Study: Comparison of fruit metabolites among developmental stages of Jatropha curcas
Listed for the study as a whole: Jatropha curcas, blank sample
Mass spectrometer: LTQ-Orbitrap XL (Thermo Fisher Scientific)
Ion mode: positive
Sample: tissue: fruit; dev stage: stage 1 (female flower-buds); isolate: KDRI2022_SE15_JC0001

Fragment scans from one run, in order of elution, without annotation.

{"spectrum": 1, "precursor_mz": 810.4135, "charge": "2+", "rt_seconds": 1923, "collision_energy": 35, "msms": [[665.892, 7], [666.541, 9], [679.851, 22], [680.490, 31], [681.622, 6], [722.699, 12], [727.673, 4], [736.575, 100], [737.549, 22], [788.046, 18], [789.044, 4], [793.073, 5], [794.075, 3], [801.859, 29], [802.616, 6], [994.458, 4], [1065.457, 8], [1066.472, 5], [1164.542, 21], [1165.562, 9], [1166.407, 4], [1221.494, 8], [1222.563, 6]]}

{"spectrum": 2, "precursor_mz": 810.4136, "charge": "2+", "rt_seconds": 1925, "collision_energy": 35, "msms": [[666.106, 12], [680.109, 49], [681.159, 10], [722.627, 11], [728.021, 4], [736.553, 100], [737.530, 24], [788.095, 16], [793.086, 5], [793.791, 4], [801.906, 34], [994.401, 5], [1065.539, 9], [1066.505, 4], [1164.462, 19], [1165.532, 12], [1166.507, 3], [1221.480, 7], [1222.498, 5]]}

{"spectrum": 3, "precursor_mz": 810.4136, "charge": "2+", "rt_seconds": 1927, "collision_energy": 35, "msms": [[666.116, 12], [680.047, 50], [681.037, 12], [722.588, 14], [736.548, 100], [737.551, 23], [787.819, 9], [788.487, 10], [793.126, 6], [794.162, 4], [801.819, 30], [802.546, 6], [994.394, 3], [1065.427, 8], [1066.429, 4], [1164.491, 19], [1165.550, 10], [1166.527, 4], [1221.474, 8], [1222.539, 6], [1223.489, 3]]}

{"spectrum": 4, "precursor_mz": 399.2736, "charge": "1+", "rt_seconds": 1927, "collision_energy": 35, "msms": [[381.245, 100]]}

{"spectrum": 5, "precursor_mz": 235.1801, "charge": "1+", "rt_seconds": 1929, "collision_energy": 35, "msms": [[86.060, 100], [87.079, 6], [166.079, 7]]}

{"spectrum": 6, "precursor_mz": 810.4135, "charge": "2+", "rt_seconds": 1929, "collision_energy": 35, "msms": [[666.127, 13], [680.077, 48], [681.110, 10], [722.676, 12], [736.603, 100], [737.565, 21], [787.878, 8], [788.607, 10], [793.337, 4], [794.023, 4], [801.538, 10], [802.146, 23], [994.324, 3], [1065.471, 9], [1066.410, 4], [1164.428, 20], [1165.506, 12], [1166.503, 4], [1221.456, 7], [1222.550, 3]]}

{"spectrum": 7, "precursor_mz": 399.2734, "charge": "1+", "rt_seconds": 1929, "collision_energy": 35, "msms": [[381.232, 100]]}

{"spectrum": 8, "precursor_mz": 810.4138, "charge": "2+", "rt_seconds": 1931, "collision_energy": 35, "msms": [[666.045, 12], [680.035, 45], [681.041, 13], [722.400, 8], [723.059, 7], [736.601, 100], [737.572, 19], [788.116, 16], [789.158, 4], [793.554, 5], [801.881, 35], [994.424, 4], [1065.428, 8], [1066.479, 4], [1164.490, 17], [1165.416, 14], [1166.534, 3], [1221.455, 7], [1222.465, 6]]}

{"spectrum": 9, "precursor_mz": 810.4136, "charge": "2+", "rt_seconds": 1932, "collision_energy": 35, "msms": [[308.231, 3], [666.177, 14], [680.074, 50], [680.874, 6], [681.477, 5], [722.580, 13], [723.341, 4], [727.791, 3], [736.562, 100], [737.532, 22], [788.094, 14], [789.035, 5], [793.238, 6], [794.059, 3], [801.840, 14], [994.318, 4], [1065.411, 7], [1066.478, 5], [1164.439, 19], [1165.501, 10], [1166.482, 4], [1221.462, 8], [1222.554, 5]]}

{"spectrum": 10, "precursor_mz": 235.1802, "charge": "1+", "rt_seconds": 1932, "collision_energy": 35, "msms": [[86.037, 100], [87.135, 6], [166.056, 8]]}

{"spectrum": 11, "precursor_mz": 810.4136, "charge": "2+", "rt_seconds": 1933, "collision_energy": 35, "msms": [[308.318, 5], [456.163, 4], [666.073, 21], [667.021, 5], [679.791, 44], [680.419, 40], [681.134, 17], [722.321, 9], [723.057, 15], [727.692, 4], [728.670, 5], [736.371, 100], [737.098, 100], [738.067, 10], [788.065, 24], [789.058, 7], [792.756, 5], [793.595, 10], [801.338, 5], [801.948, 55], [994.412, 8], [995.527, 5], [1065.425, 13], [1066.428, 6], [1164.427, 35], [1165.545, 24], [1166.558, 3], [1221.476, 14], [1222.469, 8], [1223.527, 3]]}

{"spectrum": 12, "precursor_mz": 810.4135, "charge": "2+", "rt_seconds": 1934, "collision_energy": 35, "msms": [[666.051, 14], [680.017, 51], [681.031, 11], [722.602, 15], [723.659, 3], [727.794, 4], [736.542, 100], [737.508, 21], [787.814, 11], [788.588, 7], [793.579, 7], [801.587, 9], [802.226, 6], [994.292, 4], [1065.511, 9], [1066.474, 4], [1164.384, 19], [1165.570, 12], [1166.555, 4], [1221.489, 8], [1222.506, 6]]}

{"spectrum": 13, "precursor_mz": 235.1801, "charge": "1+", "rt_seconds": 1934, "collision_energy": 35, "msms": [[86.064, 100], [87.070, 6], [166.083, 8]]}

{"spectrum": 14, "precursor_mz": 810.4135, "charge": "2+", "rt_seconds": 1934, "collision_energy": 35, "msms": [[308.232, 3], [665.831, 7], [666.589, 7], [680.126, 52], [681.108, 10], [722.377, 8], [723.058, 8], [736.627, 100], [737.468, 14], [738.116, 6], [788.065, 16], [789.065, 5], [793.309, 4], [794.047, 4], [801.788, 26], [802.526, 6], [994.420, 4], [1065.478, 8], [1066.474, 5], [1164.461, 19], [1165.534, 13], [1166.538, 4], [1221.476, 7], [1222.513, 6]]}

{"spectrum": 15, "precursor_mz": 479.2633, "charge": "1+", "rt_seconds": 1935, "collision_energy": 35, "msms": [[461.220, 100]]}

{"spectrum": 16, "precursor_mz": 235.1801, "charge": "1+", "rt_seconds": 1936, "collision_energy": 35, "msms": [[86.038, 100], [87.060, 6], [166.024, 8]]}

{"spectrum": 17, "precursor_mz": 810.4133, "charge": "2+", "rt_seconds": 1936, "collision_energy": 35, "msms": [[666.103, 14], [679.859, 28], [680.576, 29], [681.636, 4], [722.666, 12], [736.637, 100], [737.585, 18], [787.762, 7], [788.466, 11], [793.102, 6], [794.139, 4], [801.436, 4], [802.043, 28], [994.428, 3], [1065.380, 9], [1066.401, 4], [1164.502, 19], [1165.507, 11], [1166.516, 4], [1221.417, 7], [1222.456, 5]]}

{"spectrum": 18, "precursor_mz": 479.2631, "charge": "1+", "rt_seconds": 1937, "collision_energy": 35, "msms": [[461.236, 100]]}

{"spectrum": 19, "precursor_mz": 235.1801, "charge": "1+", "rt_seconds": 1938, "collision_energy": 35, "msms": [[86.027, 100], [87.116, 6], [166.056, 8]]}

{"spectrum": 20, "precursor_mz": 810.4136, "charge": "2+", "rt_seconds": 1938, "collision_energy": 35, "msms": [[666.127, 10], [679.853, 28], [680.649, 30], [722.414, 7], [723.109, 9], [736.629, 100], [737.644, 23], [788.158, 16], [793.450, 4], [801.402, 4], [802.055, 28], [994.438, 4], [1065.482, 7], [1066.523, 5], [1164.525, 19], [1165.518, 11], [1166.500, 5], [1221.394, 8], [1222.494, 5]]}

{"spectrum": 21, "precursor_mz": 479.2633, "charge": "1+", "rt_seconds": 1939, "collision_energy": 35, "msms": [[461.184, 100]]}

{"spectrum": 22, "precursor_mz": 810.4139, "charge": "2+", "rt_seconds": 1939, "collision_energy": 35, "msms": [[308.225, 5], [456.397, 3], [538.242, 4], [666.056, 21], [667.044, 4], [680.072, 86], [681.101, 13], [722.637, 20], [723.565, 5], [727.612, 8], [728.558, 5], [736.270, 91], [737.101, 100], [788.071, 23], [789.118, 6], [793.119, 11], [794.035, 8], [801.968, 24], [994.393, 7], [995.475, 5], [1065.462, 13], [1066.435, 9], [1164.478, 34], [1165.485, 19], [1166.484, 8], [1221.500, 15], [1222.573, 9], [1223.472, 3]]}

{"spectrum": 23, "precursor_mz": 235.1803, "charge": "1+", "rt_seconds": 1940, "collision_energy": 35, "msms": [[86.060, 100], [166.020, 6]]}

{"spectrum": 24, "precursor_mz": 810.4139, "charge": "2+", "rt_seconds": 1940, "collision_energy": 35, "msms": [[665.836, 8], [666.600, 7], [679.791, 26], [680.520, 32], [681.557, 4], [722.613, 12], [723.537, 3], [727.661, 3], [736.616, 100], [737.650, 21], [787.868, 9], [788.564, 9], [793.069, 5], [794.080, 3], [801.720, 25], [802.598, 6], [994.346, 4], [1065.411, 8], [1066.438, 4], [1164.488, 18], [1165.507, 11], [1166.487, 4], [1221.526, 8], [1222.554, 5]]}

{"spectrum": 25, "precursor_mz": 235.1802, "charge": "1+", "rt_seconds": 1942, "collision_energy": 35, "msms": [[86.035, 100], [87.095, 6], [166.064, 7]]}

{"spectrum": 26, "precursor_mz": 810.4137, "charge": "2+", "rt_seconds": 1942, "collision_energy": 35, "msms": [[666.139, 13], [680.028, 42], [681.086, 8], [722.648, 13], [723.573, 4], [736.112, 7], [736.789, 100], [787.781, 8], [788.613, 8], [794.050, 4], [802.052, 22], [994.423, 3], [1065.440, 6], [1066.407, 5], [1164.427, 16], [1165.515, 11], [1166.527, 3], [1221.530, 6], [1222.494, 5]]}

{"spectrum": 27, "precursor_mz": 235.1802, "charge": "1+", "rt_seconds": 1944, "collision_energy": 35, "msms": [[86.071, 100], [87.047, 6], [166.088, 7]]}

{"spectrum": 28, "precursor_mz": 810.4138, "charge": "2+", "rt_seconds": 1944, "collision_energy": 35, "msms": [[665.849, 9], [666.612, 6], [679.817, 27], [680.600, 36], [722.355, 8], [723.111, 8], [727.755, 3], [736.635, 100], [737.469, 12], [738.076, 5], [787.831, 10], [788.650, 9], [793.591, 6], [801.803, 25], [802.632, 5], [994.443, 3], [1065.442, 7], [1066.484, 4], [1164.479, 20], [1165.478, 12], [1166.526, 4], [1221.507, 7], [1222.517, 5]]}

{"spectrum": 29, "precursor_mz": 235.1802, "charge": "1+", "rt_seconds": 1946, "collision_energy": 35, "msms": [[86.044, 100], [87.064, 6], [166.121, 7]]}

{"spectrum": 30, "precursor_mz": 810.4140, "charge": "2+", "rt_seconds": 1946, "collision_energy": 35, "msms": [[308.182, 3], [666.106, 14], [680.088, 54], [681.074, 11], [722.660, 14], [723.658, 4], [736.582, 100], [737.570, 25], [787.768, 8], [788.394, 8], [789.053, 5], [793.591, 6], [801.794, 26], [802.568, 8], [994.480, 5], [1065.427, 9], [1066.421, 5], [1164.444, 20], [1165.490, 12], [1166.503, 4], [1221.466, 8], [1222.483, 6]]}

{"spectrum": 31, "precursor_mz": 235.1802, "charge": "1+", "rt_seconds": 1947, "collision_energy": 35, "msms": [[86.052, 100], [87.034, 7], [166.086, 7]]}

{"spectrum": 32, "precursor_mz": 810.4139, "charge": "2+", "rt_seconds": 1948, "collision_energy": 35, "msms": [[666.147, 12], [667.052, 3], [680.062, 49], [681.078, 11], [722.368, 8], [723.099, 9], [728.051, 4], [736.581, 100], [737.563, 27], [787.902, 10], [788.570, 10], [793.000, 3], [793.603, 6], [801.839, 25], [802.443, 6], [994.430, 5], [1065.437, 7], [1066.462, 3], [1164.458, 18], [1165.498, 13], [1166.560, 4], [1221.536, 8], [1222.591, 4]]}

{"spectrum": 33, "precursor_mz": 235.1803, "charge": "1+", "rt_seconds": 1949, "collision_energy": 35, "msms": [[86.055, 100], [166.042, 7]]}

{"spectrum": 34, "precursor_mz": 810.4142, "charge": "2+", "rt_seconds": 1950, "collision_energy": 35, "msms": [[665.847, 5], [666.602, 7], [680.060, 45], [681.137, 12], [722.689, 13], [736.578, 100], [737.421, 17], [738.057, 6], [787.816, 8], [788.537, 12], [793.334, 3], [794.209, 4], [801.358, 7], [802.021, 26], [1065.441, 8], [1066.540, 3], [1164.373, 19], [1165.519, 13], [1166.491, 3], [1221.478, 7], [1222.447, 6]]}

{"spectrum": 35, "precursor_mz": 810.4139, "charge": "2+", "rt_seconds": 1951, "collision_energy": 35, "msms": [[666.161, 15], [680.074, 48], [681.081, 11], [722.679, 15], [736.600, 100], [737.565, 17], [788.133, 14], [789.028, 4], [793.608, 6], [801.880, 18], [994.490, 5], [1065.423, 8], [1066.477, 4], [1164.482, 18], [1165.480, 11], [1166.479, 4], [1221.456, 8], [1222.471, 5]]}

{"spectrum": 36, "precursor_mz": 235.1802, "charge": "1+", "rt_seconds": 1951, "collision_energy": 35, "msms": [[86.040, 100], [87.108, 6], [166.114, 8]]}

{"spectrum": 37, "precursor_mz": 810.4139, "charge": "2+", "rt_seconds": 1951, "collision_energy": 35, "msms": [[665.846, 6], [666.484, 9], [679.891, 34], [680.544, 25], [681.490, 4], [722.640, 11], [723.663, 3], [727.814, 3], [736.577, 100], [737.580, 23], [787.797, 7], [788.589, 11], [793.079, 5], [793.960, 3], [801.822, 25], [802.492, 6], [994.365, 4], [1065.473, 9], [1066.473, 4], [1164.512, 19], [1165.515, 10], [1166.462, 5], [1221.484, 8], [1222.455, 5]]}

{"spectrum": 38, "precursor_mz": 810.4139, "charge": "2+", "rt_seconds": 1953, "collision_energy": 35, "msms": [[308.295, 5], [439.125, 4], [456.209, 3], [665.817, 16], [666.462, 10], [667.072, 6], [679.835, 51], [680.532, 46], [681.480, 7], [722.604, 20], [723.570, 7], [727.761, 6], [728.664, 4], [736.299, 97], [737.023, 100], [738.124, 4], [788.062, 30], [789.124, 8], [793.168, 8], [794.033, 9], [802.055, 21], [994.416, 7], [995.392, 4], [1065.410, 13], [1066.473, 9], [1164.429, 35], [1165.485, 18], [1166.538, 7], [1221.464, 13], [1222.602, 9], [1358.613, 3], [1359.571, 4]]}

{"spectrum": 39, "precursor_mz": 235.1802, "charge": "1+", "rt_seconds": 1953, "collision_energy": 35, "msms": [[86.037, 100], [166.150, 8]]}

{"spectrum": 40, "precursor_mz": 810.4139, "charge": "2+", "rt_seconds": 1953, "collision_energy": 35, "msms": [[665.866, 7], [666.624, 9], [679.860, 24], [680.525, 32], [681.545, 3], [722.694, 15], [728.129, 4], [736.562, 100], [737.537, 23], [788.088, 16], [789.030, 5], [793.383, 4], [794.040, 3], [801.763, 27], [802.580, 7], [994.407, 4], [1065.494, 8], [1066.460, 5], [1164.528, 18], [1165.549, 11], [1221.427, 8], [1222.524, 6]]}
